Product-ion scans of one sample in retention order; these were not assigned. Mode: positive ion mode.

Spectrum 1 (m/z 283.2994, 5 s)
#MZ	Relative [%]
55.0176	14
88.0752	53
142.0855	100

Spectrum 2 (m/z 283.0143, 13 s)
#MZ	Relative [%]
55.0177	13
88.0754	54
142.0858	100

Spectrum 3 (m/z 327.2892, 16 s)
#MZ	Relative [%]
57.0700	9
69.9062	4
71.8989	4
98.9840	100
152.0622	6
153.0696	16
174.9919	10
233.0368	12
251.0455	6
310.0760	4

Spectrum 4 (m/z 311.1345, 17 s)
#MZ	Relative [%]
57.0699	5
91.0571	42
93.0364	2
96.8547	2
109.0670	3
110.9667	3
118.9275	2
225.0425	23
227.0230	4
239.0948	100
239.1227	4

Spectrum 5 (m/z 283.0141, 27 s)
#MZ	Relative [%]
55.0177	12
88.0753	49
142.0856	100

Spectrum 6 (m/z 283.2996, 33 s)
#MZ	Relative [%]
55.0178	12
57.0698	2
88.0755	50
142.0859	100

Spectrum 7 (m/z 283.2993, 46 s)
#MZ	Relative [%]
55.0178	14
88.0755	52
142.0860	100

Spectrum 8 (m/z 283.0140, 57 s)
#MZ	Relative [%]
55.0179	12
88.0756	48
142.0861	100

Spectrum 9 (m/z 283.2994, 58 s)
#MZ	Relative [%]
55.0178	14
88.0755	53
142.0860	100

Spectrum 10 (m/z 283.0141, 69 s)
#MZ	Relative [%]
55.0177	13
88.0753	48
142.0856	100

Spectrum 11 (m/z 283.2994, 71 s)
#MZ	Relative [%]
55.0176	13
86.0596	1
88.0752	50
142.0856	100

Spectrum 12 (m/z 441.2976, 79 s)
#MZ	Relative [%]
99.0438	100
202.9856	5
287.0100	6
348.8003	6
352.1133	12
441.3008	11

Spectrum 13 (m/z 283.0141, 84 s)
#MZ	Relative [%]
55.0177	13
88.0753	50
142.0856	100

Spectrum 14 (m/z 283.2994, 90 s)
#MZ	Relative [%]
55.0178	13
86.0597	1
88.0755	56
142.0859	100

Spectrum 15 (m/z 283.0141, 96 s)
#MZ	Relative [%]
55.0178	13
88.0755	50
142.0860	100

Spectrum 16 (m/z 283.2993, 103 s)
#MZ	Relative [%]
55.0177	12
57.0698	1
88.0755	54
142.0858	100

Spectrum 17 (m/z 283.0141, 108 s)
#MZ	Relative [%]
55.0176	12
57.0697	1
88.0752	48
142.0856	100

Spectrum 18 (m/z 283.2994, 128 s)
#MZ	Relative [%]
55.0177	14
57.0698	1
88.0753	54
142.0856	100

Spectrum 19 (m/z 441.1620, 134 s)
#MZ	Relative [%]
68.4973	5
69.1402	7
72.7131	6
99.0437	100
181.5724	21
181.5896	8
188.8919	6

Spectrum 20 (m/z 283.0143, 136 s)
#MZ	Relative [%]
55.0178	13
57.0699	1
88.0755	51
142.0859	100

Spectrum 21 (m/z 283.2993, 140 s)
#MZ	Relative [%]
55.0177	13
88.0753	51
142.0856	100

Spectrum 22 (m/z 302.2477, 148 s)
#MZ	Relative [%]
57.0699	6
99.0440	100
102.0912	11
213.1127	8

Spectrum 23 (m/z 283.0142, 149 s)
#MZ	Relative [%]
55.0178	13
88.0755	51
142.0860	100

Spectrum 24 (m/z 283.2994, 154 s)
#MZ	Relative [%]
55.0177	14
57.0697	1
88.0754	54
142.0857	100

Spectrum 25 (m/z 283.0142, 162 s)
#MZ	Relative [%]
55.0176	12
88.0752	48
142.0855	100

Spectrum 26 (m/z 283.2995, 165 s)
#MZ	Relative [%]
55.0177	14
88.0753	51
142.0856	100

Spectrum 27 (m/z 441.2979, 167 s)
#MZ	Relative [%]
66.0359	5
99.0440	100
287.0089	5
352.1144	14
441.2964	6

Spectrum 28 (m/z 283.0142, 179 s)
#MZ	Relative [%]
55.0177	13
86.0597	1
88.0755	49
142.0859	100

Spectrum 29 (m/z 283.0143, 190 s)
#MZ	Relative [%]
55.0178	12
88.0755	50
142.0859	100

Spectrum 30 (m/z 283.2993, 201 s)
#MZ	Relative [%]
55.0178	14
57.0698	2
88.0755	53
142.0859	100

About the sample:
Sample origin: Homo sapiens
Acquired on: Orbitrap Eclipse
Study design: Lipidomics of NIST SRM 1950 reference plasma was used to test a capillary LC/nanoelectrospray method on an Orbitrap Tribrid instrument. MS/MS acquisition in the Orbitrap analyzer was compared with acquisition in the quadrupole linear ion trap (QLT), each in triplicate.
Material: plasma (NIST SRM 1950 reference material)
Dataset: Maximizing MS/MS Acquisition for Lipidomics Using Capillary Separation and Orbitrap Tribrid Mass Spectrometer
